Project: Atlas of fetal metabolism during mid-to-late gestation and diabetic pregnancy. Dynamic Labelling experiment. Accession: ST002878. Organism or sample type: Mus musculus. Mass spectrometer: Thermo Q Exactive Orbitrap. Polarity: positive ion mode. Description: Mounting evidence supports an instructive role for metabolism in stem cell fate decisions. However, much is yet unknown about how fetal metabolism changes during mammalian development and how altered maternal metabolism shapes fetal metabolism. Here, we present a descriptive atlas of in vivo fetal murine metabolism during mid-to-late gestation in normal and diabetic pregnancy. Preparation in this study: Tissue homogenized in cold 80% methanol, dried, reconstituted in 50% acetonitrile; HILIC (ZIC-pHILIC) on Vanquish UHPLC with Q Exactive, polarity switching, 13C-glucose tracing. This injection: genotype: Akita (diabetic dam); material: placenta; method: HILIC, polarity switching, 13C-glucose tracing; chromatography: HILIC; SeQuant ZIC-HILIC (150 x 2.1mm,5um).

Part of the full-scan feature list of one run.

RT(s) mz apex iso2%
1211 391.959 3.4e3 -
1211 138.963 3.3e3 -
1214 274.943 6.8e4 -
1214 498.847 4.9e3 -
1214 658.786 4.8e3 -
1214 298.922 3.5e3 -
1214 314.178 3.5e3 -
1214 140.959 3.5e3 -
1214 477.871 3.4e3 -
1214 353.933 3.1e3 -
1214 532.831 3.0e3 -
1218 218.936 3.6e3 -
1221 463.145 2.7e3 -
1224 153.102 5.2e3 -
1224 450.009 4.4e3 -
1224 252.024 4.0e3 -
1224 298.958 3.8e3 -
1224 133.086 3.5e3 -
1224 136.112 3.3e3 -
1224 81.045 2.6e3 -
1227 93.070 4.7e3 -
1227 200.128 4.1e3 -
1227 262.143 3.6e3 -
1227 193.158 3.5e3 -
1227 110.105 3.2e3 -
1230 278.940 5.0e3 -
1230 377.933 4.9e3 -
1230 234.089 4.5e3 -
1230 569.954 4.2e3 -
1230 594.806 4.1e3 -
1230 129.127 4.1e3 -
1230 112.116 3.9e3 -
1230 177.127 3.8e3 -
1230 573.818 3.8e3 -
1230 198.016 3.5e3 -
1230 137.059 3.5e3 -
1230 162.076 3.4e3 -
1234 556.852 7.8e3 -
1234 223.980 4.3e3 -
1234 316.187 4.3e3 -
1234 223.168 4.2e3 -
1234 774.774 3.8e3 -
1234 154.122 3.8e3 -
1234 85.076 3.7e3 -
1234 138.091 3.6e3 -
1234 123.092 3.3e3 -
1234 181.086 3.0e3 -
1237 121.105 3.9e3 -
1237 393.905 3.7e3 -
1237 168.101 3.6e3 -
1244 138.055 6.8e3 -
1244 132.077 5.1e3 -
1244 353.933 4.1e3 -
1244 98.097 3.9e3 -
1247 390.876 1.1e4 -
1247 199.000 5.2e3 -
1247 83.086 4.2e3 -
1247 85.065 4.0e3 -
1250 188.128 3.8e3 -
1250 354.209 3.2e3 -
1250 187.096 3.2e3 -
1250 170.081 2.7e3 -
1253 494.847 1.4e4 -
1253 690.794 1.0e4 -
1253 262.123 7.8e3 -
1253 171.101 6.6e3 -
1253 148.060 3.5e3 -
1253 709.795 2.9e3 -
1256 416.870 8.7e3 -
1256 156.002 5.2e3 -
1256 472.865 4.0e3 -
1256 194.136 3.5e3 -
1260 120.102 6.6e4 -
1260 144.043 1.5e4 -
1260 554.813 1.2e4 -
1260 112.108 3.9e3 -
1260 165.127 3.2e3 -
1263 212.114 7.0e3 -
1263 252.024 3.7e3 -
1263 136.112 3.6e3 -
1263 169.133 3.6e3 -
1266 228.122 4.6e3 -
1266 314.178 4.1e3 -
1270 220.181 7.0e3 -
1270 112.116 3.4e3 -
1273 212.086 4.4e4 -
1273 378.899 2.4e4 -
1273 212.081 1.7e4 -
1273 251.977 1.2e4 -
1273 212.074 8.1e3 -
1273 538.837 6.3e3 -
1273 226.107 4.5e3 -
1273 227.200 4.1e3 -
1273 151.075 4.0e3 -
1273 175.997 3.7e3 -
1273 444.845 3.6e3 -
1273 213.148 3.6e3 -
1273 193.158 2.8e3 -
1276 179.990 2.6e4 -
1276 256.933 1.4e4 -
1276 376.899 8.4e3 -
1276 691.791 4.8e3 -
1276 178.968 4.7e3 -
1276 152.081 3.9e3 -
1276 131.081 3.8e3 -
1276 167.143 3.2e3 -
1276 253.179 3.1e3 -
1276 137.050 2.9e3 -
1279 240.141 2.2e4 -
1279 476.836 5.9e3 -
1279 161.050 5.8e3 -
1279 634.829 4.8e3 -
1279 143.070 4.7e3 -
1279 162.054 3.4e3 -
1282 251.054 1.1e4 -
1282 242.157 7.1e3 -
1282 209.059 4.5e3 -
1282 275.922 4.4e3 -
1282 129.138 3.6e3 -
1282 222.962 3.3e3 -
1286 250.993 1.2e4 -
1286 318.938 1.1e4 -
1286 235.964 6.2e3 -
1286 121.027 5.5e3 -
1286 225.123 5.2e3 -
1286 140.081 4.1e3 -
1286 188.128 4.1e3 -
1286 241.006 3.2e3 -
1286 172.110 3.0e3 -
1289 261.120 4.9e4 -
1289 431.889 6.7e3 -
1289 157.086 6.5e3 -
1289 121.105 4.7e3 -
1289 401.246 4.3e3 -
1289 391.959 3.2e3 -
1292 810.739 8.4e3 -
1292 545.997 7.2e3 -
1292 144.065 5.8e3 -
1292 276.940 5.5e3 -
1292 212.061 5.2e3 -
1292 115.087 4.0e3 -
1292 468.853 3.8e3 -
1292 347.965 3.8e3 -
1292 652.839 3.7e3 -
1292 198.016 3.2e3 -
1296 311.944 4.8e4 -
1296 212.084 4.3e4 -
1296 163.029 3.9e4 -
1296 155.990 3.5e4 -
1296 293.933 2.1e4 -
1296 212.080 1.8e4 -
1296 78.013 1.2e4 -
1296 172.096 1.0e4 -
1296 277.956 9.8e3 -
1296 275.943 7.5e3 -
1296 100.039 7.3e3 -
1296 186.045 5.4e3 -
1296 676.797 4.6e3 -
1296 573.818 4.4e3 -
1296 259.964 3.7e3 -
1296 532.831 3.5e3 -
1296 478.875 3.5e3 -
1299 162.045 1.2e4 -
1299 112.076 1.1e4 -
1299 334.909 1.0e4 -
1299 294.930 7.2e3 -
1299 175.000 6.0e3 -
1299 173.016 5.8e3 -
1299 254.063 5.4e3 -
1299 152.070 4.6e3 -
1299 264.158 4.0e3 -
1299 162.076 3.9e3 -
1302 351.936 4.2e4 9
1302 156.986 1.5e4 -
1302 212.111 1.0e4 -
1302 212.127 5.9e3 -
1302 332.184 3.9e3 -
1306 374.902 7.5e4 -
1306 197.016 6.8e4 -
1306 214.098 5.3e4 -
1306 212.105 4.4e4 -
1306 453.870 1.5e4 -
1306 174.984 1.1e4 -
1306 199.980 1.1e4 -
1306 423.181 1.0e4 -
1306 277.094 9.1e3 -
1306 122.003 8.9e3 -
1306 198.996 6.6e3 -
1306 454.854 6.3e3 -
1306 160.966 5.1e3 -
1306 290.917 4.8e3 -
1306 360.901 4.7e3 -
1306 142.948 4.5e3 -
1306 120.056 4.4e3 -
1309 233.967 8.3e4 -
1309 145.018 6.4e4 -
1309 96.024 2.4e4 -
1309 273.959 2.0e4 -
1309 219.174 1.6e4 -
1309 180.002 1.5e4 -
1309 252.048 1.3e4 -
1309 234.967 9.0e3 -
1309 394.889 5.5e3 -
1309 126.066 5.0e3 -
1309 450.009 4.4e3 -
1309 472.865 4.2e3 -
1309 663.965 4.1e3 -
1309 140.107 4.1e3 -
1309 144.036 2.7e3 -
1312 217.006 8.3e3 -
1312 234.951 8.0e3 -
1312 353.920 7.8e3 -
1312 216.953 6.9e3 -
1312 316.912 4.9e3 -
1312 313.982 4.9e3 -
1312 244.944 4.8e3 -
1312 585.988 4.5e3 -
1312 240.170 4.2e3 -
1312 262.143 4.1e3 -
1312 223.168 4.0e3 -
1312 176.091 4.0e3 -
1312 167.143 3.9e3 -
1312 388.252 3.8e3 -
1312 188.128 3.8e3 -
1312 446.166 3.7e3 -
1312 204.122 3.7e3 -
1315 212.108 1.8e4 -
1315 97.040 1.1e4 -
1315 199.997 7.3e3 -
1315 260.942 4.6e3 -
1315 171.120 3.6e3 -
1315 129.138 3.6e3 -
1315 217.990 3.4e3 -
1315 220.132 3.2e3 -
1319 241.154 4.7e4 -
1319 212.103 3.4e4 -
1319 222.995 8.9e3 -
1319 356.890 5.7e3 -
1319 136.112 4.3e3 -
1319 421.171 4.2e3 -
1319 253.179 3.6e3 -
1319 206.066 2.9e3 -
1322 196.080 1.5e4 -
1322 400.882 9.3e3 -
1322 232.040 7.4e3 -
1322 124.112 5.7e3 -
1322 278.914 5.0e3 -
1322 137.025 4.8e3 -
1322 184.063 4.4e3 -
1322 230.247 3.1e3 -
1325 193.094 6.6e4 -
1325 112.076 1.0e4 -
1325 312.899 6.1e3 -
1325 187.096 4.9e3 -
1325 95.040 4.3e3 -
1325 482.845 3.6e3 -
1325 152.107 3.3e3 -
1328 215.094 2.4e4 -
1328 445.163 2.1e4 -
1328 188.024 9.2e3 -
1328 139.086 5.1e3 -
1328 132.102 4.6e3 -
1328 774.774 4.5e3 -
1328 137.059 3.9e3 -
1328 194.136 3.3e3 -
1332 219.982 1.6e4 -
1332 143.106 1.2e4 -
1332 300.922 7.9e3 -
1332 612.816 6.6e3 -
1332 215.102 6.3e3 -
1332 101.035 4.0e3 -
1332 169.097 3.9e3 -
1332 401.246 3.6e3 -
1335 422.863 1.1e4 -
1335 460.821 9.1e3 -
1335 338.894 8.6e3 -
1335 278.927 7.6e3 -
1335 297.925 6.0e3 -
1335 266.914 5.9e3 -
1335 202.068 5.5e3 -
1335 234.088 5.2e3 -
1335 298.922 4.7e3 -
1335 439.839 4.7e3 -
1335 151.075 4.3e3 -
1335 544.804 4.2e3 -
1335 200.128 3.4e3 -
1335 170.081 3.1e3 -
1338 121.019 4.3e4 -
1338 196.966 2.9e4 -
1338 378.873 1.8e4 -
1338 360.863 1.2e4 -
1338 165.008 8.3e3 -
1338 99.081 4.7e3 -
1338 165.091 4.5e3 -
1338 142.948 4.4e3 -
1338 241.006 3.0e3 -
1342 296.925 6.2e4 -
1342 139.029 1.7e4 -
1342 136.075 1.0e4 -
1342 88.040 6.9e3 -
1342 382.844 5.6e3 -
1342 300.909 4.9e3 -
1345 300.896 1.9e4 -
1345 444.845 9.4e3 -
1345 200.950 8.5e3 -
1345 466.826 7.4e3 -
1345 186.912 5.6e3 -
1345 141.102 5.1e3 -
1345 185.117 5.0e3 -
1345 153.065 4.7e3 -
1345 528.826 4.7e3 -
1345 212.128 4.3e3 -
1345 344.227 4.1e3 -
1348 400.855 1.7e4 -
1348 362.896 1.5e4 -
1348 322.878 1.1e4 -
1348 366.868 9.3e3 -
1348 422.837 7.9e3 -
1348 240.942 7.0e3 -
1348 344.885 6.6e3 -
1348 572.790 6.1e3 -
1348 528.800 4.3e3 -
1351 388.849 1.0e4 -
1351 98.071 7.1e3 -
1351 550.810 6.5e3 -
1351 195.982 5.8e3 -
1351 488.808 5.6e3 -
1351 226.904 5.2e3 -
1351 202.933 5.0e3 -
1351 210.079 4.7e3 -
1351 280.120 4.7e3 -
1351 234.089 4.6e3 -
1355 102.013 7.1e4 -
1355 142.005 1.6e4 -
1355 306.901 9.2e3 -
1355 262.912 8.1e3 -
1355 155.081 5.3e3 -
1355 280.935 5.3e3 -
1355 346.894 5.2e3 -
1355 472.832 4.8e3 -
1355 396.847 4.8e3 -
1355 197.117 3.7e3 -
1358 494.813 6.9e3 -
1358 478.835 6.1e3 -
1358 412.865 5.2e3 -
1358 146.081 5.1e3 -
1358 600.777 4.6e3 -
1358 356.854 4.6e3 -
1358 149.132 3.9e3 -
1361 137.132 1.3e4 -
1361 584.798 1.0e4 -
1361 551.811 5.3e3 -
1361 174.112 4.4e3 -
1361 234.064 4.2e3 -
1361 105.070 3.3e3 -
1365 128.946 2.5e4 -
1365 128.944 1.5e4 -
1365 89.071 1.2e4 -
1365 531.814 9.7e3 -
1365 153.127 9.3e3 -
1365 143.984 9.3e3 -
1365 498.829 9.1e3 -
1365 418.870 8.5e3 -
1365 100.979 7.7e3 -
1365 138.066 7.4e3 -
1365 129.091 6.8e3 -
1368 180.963 8.5e4 -
1368 216.066 3.8e4 -
1368 550.836 1.6e4 -
1368 477.845 1.4e4 -
1368 813.771 1.1e4 -
1368 484.840 8.2e3 -
1368 312.906 7.7e3 -
1368 235.169 6.2e3 -
1368 228.006 6.1e3 -
1368 124.097 5.7e3 -
1368 94.065 5.6e3 -
1368 590.805 5.6e3 -
1371 658.773 7.7e4 -
1371 530.827 7.6e4 -
1371 592.800 6.3e4 -
1371 614.809 5.9e4 -
1371 592.826 5.8e4 -
1371 102.055 5.8e4 -
1371 541.818 5.6e4 -
1371 636.791 5.3e4 -
1371 499.826 4.1e4 -
1371 720.772 4.1e4 -
1371 435.854 4.1e4 -
1371 466.840 4.0e4 -
1371 698.790 3.9e4 -
1371 804.755 3.3e4 -
1371 570.845 3.3e4 -
1371 782.773 3.2e4 -
1371 764.736 3.0e4 -
1371 676.809 3.0e4 -
1371 519.837 3.0e4 -
1371 561.827 2.5e4 -
1371 698.763 2.5e4 -
1371 583.809 2.5e4 -
